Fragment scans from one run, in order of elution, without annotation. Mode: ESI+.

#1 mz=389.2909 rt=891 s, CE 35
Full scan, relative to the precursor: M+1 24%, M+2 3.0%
strong (>30%): 330.1807 260.1386
medium (5-30%): 302.2533

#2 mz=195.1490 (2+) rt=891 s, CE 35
strong (>30%): 302.2089 107.0967 224.2030 330.2289
medium (5-30%): 126.2430 303.1717 331.2125 58.1730 59.2039 232.2587

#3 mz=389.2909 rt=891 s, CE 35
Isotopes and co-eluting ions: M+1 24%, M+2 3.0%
strong (>30%): 330.2419 260.2226
medium (5-30%): 302.2688 331.2176 261.2272

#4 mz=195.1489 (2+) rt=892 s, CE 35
strong (>30%): 302.2080 107.0812 330.1524 224.2131
medium (5-30%): 126.1609 303.3308 58.1645 59.2177 331.2839 60.1782

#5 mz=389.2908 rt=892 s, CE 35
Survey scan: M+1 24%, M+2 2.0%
strong (>30%): 330.1830 260.1584
medium (5-30%): 302.2521

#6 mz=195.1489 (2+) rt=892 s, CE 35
strong (>30%): 302.2043 107.1098 224.1597 330.2189
medium (5-30%): 126.1206 303.2658 59.1808 58.1435 232.2182 331.2270

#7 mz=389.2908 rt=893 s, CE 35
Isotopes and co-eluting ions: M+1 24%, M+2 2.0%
strong (>30%): 330.2562 260.2135
medium (5-30%): 302.3388 331.2767

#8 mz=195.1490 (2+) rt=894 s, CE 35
strong (>30%): 302.2181 107.0813 224.1772 330.2533
medium (5-30%): 126.2132 232.1694 58.1515 59.1286 60.1995 303.2091

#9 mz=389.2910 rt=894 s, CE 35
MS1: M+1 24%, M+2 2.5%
strong (>30%): 330.2271 260.1841
medium (5-30%): 302.2321

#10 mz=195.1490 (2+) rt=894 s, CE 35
strong (>30%): 302.1466 107.0756 224.1613 330.2136
medium (5-30%): 303.1689 126.0680 331.2410 59.1757 58.1986 60.2711

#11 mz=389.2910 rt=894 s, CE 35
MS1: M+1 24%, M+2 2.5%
strong (>30%): 330.2254 260.1858
medium (5-30%): 331.2482 302.2895 261.3016

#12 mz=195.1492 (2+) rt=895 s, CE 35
strong (>30%): 302.1954 107.1253 224.1676 330.2231
medium (5-30%): 126.0836 58.1566 232.2184 59.1609 331.1794 303.3091

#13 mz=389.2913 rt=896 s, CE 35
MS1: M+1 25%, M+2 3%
strong (>30%): 330.1672 260.1665
medium (5-30%): 302.2316

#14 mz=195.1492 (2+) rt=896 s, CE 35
strong (>30%): 302.1458 107.1091 224.1779 330.2871
medium (5-30%): 126.1335 303.2082 58.1679 331.2426 59.1264 60.2421

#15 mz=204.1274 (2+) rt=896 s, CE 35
strong (>30%): 172.2953
medium (5-30%): 174.6629

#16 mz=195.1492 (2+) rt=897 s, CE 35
strong (>30%): 302.2136 107.1307 224.2101 330.2274
medium (5-30%): 126.2257 59.2192 232.2531 331.2910 58.1902 303.3451

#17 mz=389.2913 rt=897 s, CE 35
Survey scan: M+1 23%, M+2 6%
strong (>30%): 330.2110 260.1866
medium (5-30%): 302.2666

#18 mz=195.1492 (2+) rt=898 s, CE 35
strong (>30%): 302.1699 107.1136 224.1425 330.2209
medium (5-30%): 126.1128 303.3109 331.2469 232.1690 58.1734 59.1548

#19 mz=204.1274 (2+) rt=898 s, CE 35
strong (>30%): 172.3176
medium (5-30%): 174.6645 163.0303

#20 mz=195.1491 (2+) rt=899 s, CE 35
strong (>30%): 302.2018 107.0880 224.2175 330.1888
medium (5-30%): 126.1997 138.1738 58.1778 303.1664 232.1495 60.1913

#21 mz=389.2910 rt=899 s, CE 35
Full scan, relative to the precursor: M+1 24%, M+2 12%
strong (>30%): 330.1799 260.1651
medium (5-30%): 302.2819

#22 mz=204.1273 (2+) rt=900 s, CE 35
strong (>30%): 172.2118
medium (5-30%): 163.0160 174.6341
weak (<5%): 348.2632

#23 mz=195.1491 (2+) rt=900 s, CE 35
strong (>30%): 302.1794 107.1141 224.1997 330.2301
medium (5-30%): 303.2931 126.2111 59.1445 232.1891 331.1729 138.1724

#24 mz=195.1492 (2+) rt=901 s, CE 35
strong (>30%): 302.2173 107.1038 224.2245 330.1924
medium (5-30%): 126.1519 138.1993 58.1789 133.1104 232.2494 59.1808

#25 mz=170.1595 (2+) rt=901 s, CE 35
strong (>30%): 252.2098
medium (5-30%): 280.2698 59.1926 58.1886 60.1309 238.1786 253.1967 140.7309 266.3018 281.2792

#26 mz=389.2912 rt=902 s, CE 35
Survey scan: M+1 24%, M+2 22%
strong (>30%): 330.2024 260.1793
medium (5-30%): 302.2678

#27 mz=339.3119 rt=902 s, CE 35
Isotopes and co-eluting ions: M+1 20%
strong (>30%): 280.2414 210.1914
medium (5-30%): 252.1785

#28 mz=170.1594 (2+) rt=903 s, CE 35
strong (>30%): 252.2441 59.1679
medium (5-30%): 280.2198 58.1527 60.1993 253.1872 238.2635 281.2754 140.6466 266.2209

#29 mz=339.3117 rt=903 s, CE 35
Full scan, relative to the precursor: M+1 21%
strong (>30%): 280.2437 210.1817
medium (5-30%): 252.3808

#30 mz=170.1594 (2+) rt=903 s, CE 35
strong (>30%): 252.1951 280.2152
medium (5-30%): 59.2068 58.2338 60.1784 253.2656 140.6611 238.2021 281.2081 266.2188

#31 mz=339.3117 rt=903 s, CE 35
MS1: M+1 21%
strong (>30%): 280.2294 281.2680 210.2240
medium (5-30%): 211.2370 252.2543

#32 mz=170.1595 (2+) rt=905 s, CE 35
strong (>30%): 252.2096 280.2577 59.1801
medium (5-30%): 58.1898 253.2300 60.2744 238.2993 140.7061 281.2864 266.2753

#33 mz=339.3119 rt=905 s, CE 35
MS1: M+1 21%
strong (>30%): 280.2066 210.1576
medium (5-30%): 252.2379

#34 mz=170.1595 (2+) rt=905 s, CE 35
strong (>30%): 252.1875 280.2523
medium (5-30%): 59.1298 58.1603 60.1852 140.6739 253.3514 238.2259 281.2546 266.3031

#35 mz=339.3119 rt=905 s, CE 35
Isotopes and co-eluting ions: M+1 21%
strong (>30%): 280.1933 210.2286 281.2241
medium (5-30%): 211.1768 252.2435

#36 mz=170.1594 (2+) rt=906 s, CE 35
strong (>30%): 252.2274 280.2267 59.1879
medium (5-30%): 58.1807 60.2499 253.1964 140.6570 238.2582 266.2908 281.2227

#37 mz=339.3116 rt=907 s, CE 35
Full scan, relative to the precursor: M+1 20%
strong (>30%): 280.2121 210.1693
medium (5-30%): 252.2721

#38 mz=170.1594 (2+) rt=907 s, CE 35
strong (>30%): 252.2172 280.2079
medium (5-30%): 59.1355 58.2063 60.2457 253.1960 238.2404 140.8522 266.2459
weak (<5%): 210.2263

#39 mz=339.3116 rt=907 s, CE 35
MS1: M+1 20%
strong (>30%): 280.2558 210.2024 281.2199
medium (5-30%): 252.2705

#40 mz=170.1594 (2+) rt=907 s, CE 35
strong (>30%): 253.2543 281.2455 252.1812 59.1730
medium (5-30%): 58.1353 60.1973 141.1049 239.2939 254.1756 267.2462

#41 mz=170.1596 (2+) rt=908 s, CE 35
strong (>30%): 252.1648
medium (5-30%): 59.1772 280.2397 253.2489 58.1657 60.2511 140.6691 238.2965 281.0439 282.3701

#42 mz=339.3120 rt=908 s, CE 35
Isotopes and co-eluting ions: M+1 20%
strong (>30%): 280.2469 210.1770
medium (5-30%): 252.2413

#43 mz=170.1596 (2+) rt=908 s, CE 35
strong (>30%): 252.1915 280.2579
medium (5-30%): 59.1705 58.2518 60.1691 253.2703 238.1673 140.6152 281.2297 266.2811

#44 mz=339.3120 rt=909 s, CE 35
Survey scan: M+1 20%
strong (>30%): 280.2401 210.1777 281.2172
medium (5-30%): 211.2042 252.2956
weak (<5%): 253.3099

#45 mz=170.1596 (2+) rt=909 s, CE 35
strong (>30%): 253.2324 281.2764 59.1740 252.2842
medium (5-30%): 60.1639 58.1454 141.1323 254.3034 239.3387 282.2855

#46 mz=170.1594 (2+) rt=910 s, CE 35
strong (>30%): 252.1965
medium (5-30%): 59.1590 280.2303 58.1806 253.1396 60.1510 140.7418 238.1668 281.2688 266.2853

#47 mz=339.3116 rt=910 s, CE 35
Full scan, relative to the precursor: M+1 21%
strong (>30%): 280.1932 210.2379
medium (5-30%): 252.2704

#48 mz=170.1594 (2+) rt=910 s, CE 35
strong (>30%): 252.2121
medium (5-30%): 59.1389 280.2429 58.1679 60.1959 253.2955 238.2202 281.1610 140.6587 210.2442

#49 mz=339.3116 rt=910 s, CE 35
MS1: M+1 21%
strong (>30%): 280.2556 281.2629 210.2067
medium (5-30%): 211.2148 252.3102

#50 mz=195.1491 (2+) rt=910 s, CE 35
strong (>30%): 288.2145 107.1126 224.2364
medium (5-30%): 126.1832 289.2333 58.1879 59.1886 318.1643 138.1159
weak (<5%): 225.2058

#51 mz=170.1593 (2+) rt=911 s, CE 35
strong (>30%): 252.2244 280.1583 59.1674
medium (5-30%): 58.1312 60.1748 253.1854 238.1888 140.8312 266.2612 281.2451

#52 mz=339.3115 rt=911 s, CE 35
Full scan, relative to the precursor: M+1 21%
strong (>30%): 280.1927 210.2029
medium (5-30%): 252.2637

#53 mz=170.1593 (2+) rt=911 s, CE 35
strong (>30%): 252.1894 280.2314 59.1584
medium (5-30%): 58.1512 253.2033 60.1845 140.7359 238.2555 281.1879 210.2300

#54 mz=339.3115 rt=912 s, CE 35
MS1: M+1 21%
strong (>30%): 280.2127 281.2454 210.2277
medium (5-30%): 211.2214 252.2621 253.2961

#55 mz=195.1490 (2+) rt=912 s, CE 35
strong (>30%): 288.1602 107.0874 224.1619
medium (5-30%): 126.1442 289.1732 58.1706 59.1895 318.2611
weak (<5%): 225.2767

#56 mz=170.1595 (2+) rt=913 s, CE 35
strong (>30%): 252.2028 59.1825
medium (5-30%): 280.2656 58.1451 253.2869 60.2933 238.2923 140.6738 266.3513 281.2545

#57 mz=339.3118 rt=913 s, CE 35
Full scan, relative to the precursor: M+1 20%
strong (>30%): 280.2196 210.1638

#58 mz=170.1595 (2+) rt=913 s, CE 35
strong (>30%): 252.2175 280.3029
medium (5-30%): 59.1565 58.1607 60.1594 253.3474 140.8187 238.2712 281.2501 266.2049

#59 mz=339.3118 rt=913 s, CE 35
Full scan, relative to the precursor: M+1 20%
strong (>30%): 280.2366 210.2393 281.1997
medium (5-30%): 211.2090 252.2080
weak (<5%): 253.2917

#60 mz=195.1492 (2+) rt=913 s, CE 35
strong (>30%): 288.1686 107.0809 224.2187
medium (5-30%): 126.1340 289.2731 58.1371 59.1987
weak (<5%): 318.2879

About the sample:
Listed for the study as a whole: Physcomitrium patens, blank sample
Mass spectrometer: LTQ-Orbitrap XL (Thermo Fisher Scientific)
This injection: treatment: 18O treatment; strain: Gransden; organism: Physcomitrium patens
Study: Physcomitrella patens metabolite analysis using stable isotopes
